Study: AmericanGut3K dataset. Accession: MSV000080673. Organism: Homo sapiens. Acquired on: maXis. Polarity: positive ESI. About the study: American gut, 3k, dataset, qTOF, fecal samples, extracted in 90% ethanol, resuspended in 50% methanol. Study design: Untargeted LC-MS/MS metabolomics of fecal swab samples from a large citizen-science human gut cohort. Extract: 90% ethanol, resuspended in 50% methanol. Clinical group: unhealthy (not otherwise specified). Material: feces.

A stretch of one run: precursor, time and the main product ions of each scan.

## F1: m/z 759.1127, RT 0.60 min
```text
MZ:622.027, i:1.000
MZ:121.064, i:0.346
MZ:138.091, i:0.278
MZ:558.009, i:0.140
MZ:623.018, i:0.112
MZ:140.085, i:0.099
MZ:418.995, i:0.082
MZ:477.981, i:0.076
MZ:182.082, i:0.066
MZ:122.068, i:0.063
```

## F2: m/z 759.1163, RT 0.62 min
```text
MZ:622.027, i:1.000
MZ:138.090, i:0.328
MZ:623.033, i:0.201
MZ:121.064, i:0.155
MZ:540.013, i:0.080
MZ:333.950, i:0.040
MZ:621.961, i:0.038
MZ:477.986, i:0.036
MZ:122.062, i:0.035
MZ:88.093, i:0.033
```

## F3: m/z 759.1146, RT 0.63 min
```text
MZ:622.028, i:1.000
MZ:138.090, i:0.315
MZ:121.064, i:0.252
MZ:623.029, i:0.134
MZ:621.964, i:0.095
MZ:540.007, i:0.073
MZ:558.007, i:0.042
MZ:477.998, i:0.037
MZ:139.096, i:0.037
MZ:351.956, i:0.035
```

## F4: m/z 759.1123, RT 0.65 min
```text
MZ:622.028, i:1.000
MZ:121.064, i:0.465
MZ:138.090, i:0.384
MZ:623.028, i:0.113
MZ:139.094, i:0.068
MZ:540.009, i:0.043
MZ:558.016, i:0.041
MZ:624.025, i:0.040
```

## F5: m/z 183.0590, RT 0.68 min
```text
MZ:159.968, i:1.000
MZ:136.076, i:0.471
MZ:141.957, i:0.337
MZ:97.967, i:0.262
MZ:165.055, i:0.148
MZ:166.053, i:0.142
MZ:113.965, i:0.140
MZ:183.060, i:0.137
MZ:119.018, i:0.128
MZ:142.946, i:0.105
```

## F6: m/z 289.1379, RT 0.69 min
```text
MZ:289.137, i:1.000
MZ:138.089, i:0.322
MZ:287.254, i:0.185
MZ:287.125, i:0.141
MZ:271.131, i:0.125
MZ:121.067, i:0.109
MZ:127.050, i:0.109
MZ:159.021, i:0.100
MZ:143.114, i:0.098
MZ:226.079, i:0.096
```

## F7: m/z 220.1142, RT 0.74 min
```text
MZ:148.061, i:1.000
MZ:130.064, i:0.674
MZ:157.080, i:0.489
MZ:86.096, i:0.435
MZ:134.065, i:0.391
MZ:175.083, i:0.380
MZ:156.137, i:0.315
MZ:147.110, i:0.304
MZ:193.069, i:0.283
MZ:163.053, i:0.250
```

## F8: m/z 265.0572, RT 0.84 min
```text
MZ:122.070, i:1.000
MZ:246.134, i:0.855
MZ:200.128, i:0.798
MZ:144.046, i:0.339
MZ:218.139, i:0.295
MZ:247.138, i:0.188
MZ:228.121, i:0.138
MZ:131.057, i:0.107
MZ:174.110, i:0.069
MZ:201.130, i:0.068
```

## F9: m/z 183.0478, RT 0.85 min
```text
MZ:183.050, i:1.000
MZ:141.958, i:0.425
MZ:97.966, i:0.321
MZ:159.967, i:0.299
MZ:166.048, i:0.226
MZ:107.068, i:0.170
MZ:119.066, i:0.162
MZ:165.051, i:0.140
MZ:131.973, i:0.137
MZ:177.977, i:0.115
```

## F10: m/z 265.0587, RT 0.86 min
```text
MZ:122.070, i:1.000
MZ:246.132, i:0.742
MZ:200.126, i:0.458
MZ:131.055, i:0.195
MZ:247.135, i:0.180
MZ:218.140, i:0.172
MZ:144.048, i:0.110
MZ:228.122, i:0.092
MZ:132.102, i:0.077
MZ:182.116, i:0.073
```

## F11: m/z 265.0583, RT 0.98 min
```text
MZ:122.070, i:1.000
MZ:246.132, i:0.971
MZ:200.128, i:0.549
MZ:144.048, i:0.402
MZ:247.133, i:0.303
MZ:228.122, i:0.223
MZ:166.083, i:0.198
MZ:131.057, i:0.196
MZ:201.130, i:0.196
MZ:154.046, i:0.108
```

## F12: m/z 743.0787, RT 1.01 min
```text
MZ:644.015, i:1.000
MZ:122.057, i:0.339
MZ:520.003, i:0.131
MZ:497.025, i:0.076
MZ:645.015, i:0.076
MZ:399.087, i:0.068
MZ:643.028, i:0.068
MZ:153.068, i:0.063
MZ:347.920, i:0.063
MZ:349.111, i:0.063
```

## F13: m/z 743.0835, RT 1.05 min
```text
MZ:644.010, i:1.000
MZ:645.009, i:0.179
MZ:122.059, i:0.136
MZ:377.056, i:0.090
MZ:241.989, i:0.081
MZ:251.971, i:0.081
MZ:302.992, i:0.081
MZ:338.086, i:0.081
MZ:272.076, i:0.078
MZ:740.002, i:0.072
```

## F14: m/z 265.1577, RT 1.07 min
```text
MZ:166.085, i:1.000
MZ:120.080, i:0.705
MZ:122.070, i:0.129
MZ:100.075, i:0.100
MZ:167.089, i:0.089
MZ:246.134, i:0.086
MZ:121.084, i:0.034
MZ:144.048, i:0.033
```

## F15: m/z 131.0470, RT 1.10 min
```text
MZ:103.053, i:1.000
MZ:84.959, i:0.639
MZ:131.049, i:0.534
MZ:104.060, i:0.230
MZ:88.952, i:0.185
MZ:86.096, i:0.102
MZ:99.033, i:0.096
MZ:77.039, i:0.080
MZ:113.022, i:0.077
MZ:102.973, i:0.073
```

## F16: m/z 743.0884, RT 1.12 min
```text
MZ:644.012, i:1.000
MZ:122.056, i:0.365
MZ:645.014, i:0.227
MZ:105.068, i:0.093
MZ:177.021, i:0.082
MZ:546.108, i:0.077
MZ:434.063, i:0.072
MZ:691.608, i:0.072
MZ:644.376, i:0.068
MZ:277.116, i:0.065
```

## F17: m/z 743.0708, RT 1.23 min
```text
MZ:644.011, i:1.000
MZ:645.002, i:0.121
MZ:122.059, i:0.100
MZ:323.943, i:0.093
MZ:645.052, i:0.054
MZ:325.126, i:0.052
MZ:437.767, i:0.052
MZ:646.043, i:0.052
MZ:626.945, i:0.047
MZ:622.041, i:0.043
```

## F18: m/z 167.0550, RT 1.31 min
```text
MZ:120.080, i:1.000
MZ:167.055, i:0.925
MZ:84.959, i:0.309
MZ:121.077, i:0.307
MZ:125.984, i:0.279
MZ:110.034, i:0.166
MZ:149.057, i:0.090
MZ:147.110, i:0.085
MZ:119.072, i:0.075
MZ:165.067, i:0.066
```

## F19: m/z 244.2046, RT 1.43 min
```text
MZ:244.201, i:1.000
MZ:132.065, i:0.402
MZ:100.074, i:0.300
MZ:86.094, i:0.207
MZ:182.121, i:0.102
MZ:186.108, i:0.102
MZ:217.119, i:0.081
MZ:166.090, i:0.076
MZ:155.103, i:0.073
MZ:227.174, i:0.071
```

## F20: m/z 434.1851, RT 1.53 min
```text
MZ:434.191, i:1.000
MZ:201.065, i:0.143
MZ:169.100, i:0.140
MZ:159.056, i:0.102
MZ:324.164, i:0.087
MZ:308.767, i:0.073
MZ:255.193, i:0.070
MZ:431.255, i:0.070
MZ:204.130, i:0.068
MZ:227.026, i:0.065
```

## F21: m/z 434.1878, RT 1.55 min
```text
MZ:434.190, i:1.000
MZ:323.206, i:0.123
MZ:289.104, i:0.114
MZ:257.207, i:0.111
MZ:101.070, i:0.096
MZ:291.032, i:0.091
MZ:416.181, i:0.091
MZ:374.158, i:0.082
MZ:330.105, i:0.079
MZ:352.986, i:0.079
```

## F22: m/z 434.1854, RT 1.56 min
```text
MZ:434.190, i:1.000
MZ:272.141, i:0.089
MZ:383.047, i:0.085
MZ:213.010, i:0.078
MZ:123.063, i:0.075
MZ:374.168, i:0.071
MZ:112.114, i:0.066
MZ:211.967, i:0.066
MZ:232.109, i:0.066
MZ:321.911, i:0.064
```

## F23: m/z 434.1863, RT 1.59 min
```text
MZ:434.184, i:1.000
MZ:432.249, i:0.068
MZ:170.098, i:0.060
MZ:416.178, i:0.057
MZ:169.095, i:0.056
MZ:233.035, i:0.047
MZ:335.023, i:0.047
MZ:308.188, i:0.046
MZ:323.146, i:0.045
MZ:279.058, i:0.043
```

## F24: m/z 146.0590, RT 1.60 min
```text
MZ:146.057, i:1.000
MZ:100.118, i:0.174
MZ:115.028, i:0.113
MZ:87.954, i:0.090
MZ:118.940, i:0.090
MZ:115.008, i:0.079
MZ:130.087, i:0.074
MZ:104.049, i:0.069
MZ:99.044, i:0.056
MZ:122.987, i:0.056
```

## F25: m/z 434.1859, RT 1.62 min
```text
MZ:434.188, i:1.000
MZ:169.094, i:0.066
MZ:306.128, i:0.058
MZ:389.166, i:0.049
MZ:289.161, i:0.046
MZ:84.919, i:0.045
MZ:252.025, i:0.042
MZ:230.035, i:0.041
MZ:272.147, i:0.041
MZ:215.082, i:0.040
```

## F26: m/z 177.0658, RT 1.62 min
```text
MZ:177.065, i:1.000
MZ:126.027, i:0.105
MZ:114.970, i:0.093
MZ:119.048, i:0.090
MZ:133.073, i:0.072
MZ:158.957, i:0.069
MZ:159.071, i:0.069
MZ:125.001, i:0.054
MZ:159.057, i:0.049
MZ:169.073, i:0.041
```

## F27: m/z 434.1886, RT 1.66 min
```text
MZ:434.188, i:1.000
MZ:201.067, i:0.066
MZ:392.167, i:0.057
MZ:169.096, i:0.050
MZ:177.995, i:0.049
MZ:416.183, i:0.037
MZ:320.016, i:0.035
MZ:309.194, i:0.034
MZ:416.026, i:0.033
MZ:210.169, i:0.027
```

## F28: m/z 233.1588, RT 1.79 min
```text
MZ:187.143, i:1.000
MZ:132.100, i:0.716
MZ:112.114, i:0.261
MZ:127.130, i:0.254
MZ:173.125, i:0.239
MZ:215.141, i:0.239
MZ:142.123, i:0.209
MZ:95.060, i:0.194
MZ:150.016, i:0.194
MZ:211.016, i:0.194
```

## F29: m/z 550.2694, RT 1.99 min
```text
MZ:550.273, i:1.000
MZ:347.196, i:0.799
MZ:221.118, i:0.333
MZ:228.137, i:0.333
MZ:204.087, i:0.304
MZ:200.136, i:0.267
MZ:431.212, i:0.221
MZ:126.052, i:0.218
MZ:548.230, i:0.211
MZ:547.271, i:0.205
```

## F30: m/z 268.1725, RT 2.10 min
```text
MZ:268.172, i:1.000
MZ:190.085, i:0.554
MZ:145.063, i:0.548
MZ:225.121, i:0.309
MZ:178.086, i:0.207
MZ:116.106, i:0.192
MZ:208.096, i:0.167
MZ:162.090, i:0.130
MZ:133.063, i:0.122
MZ:98.097, i:0.118
```
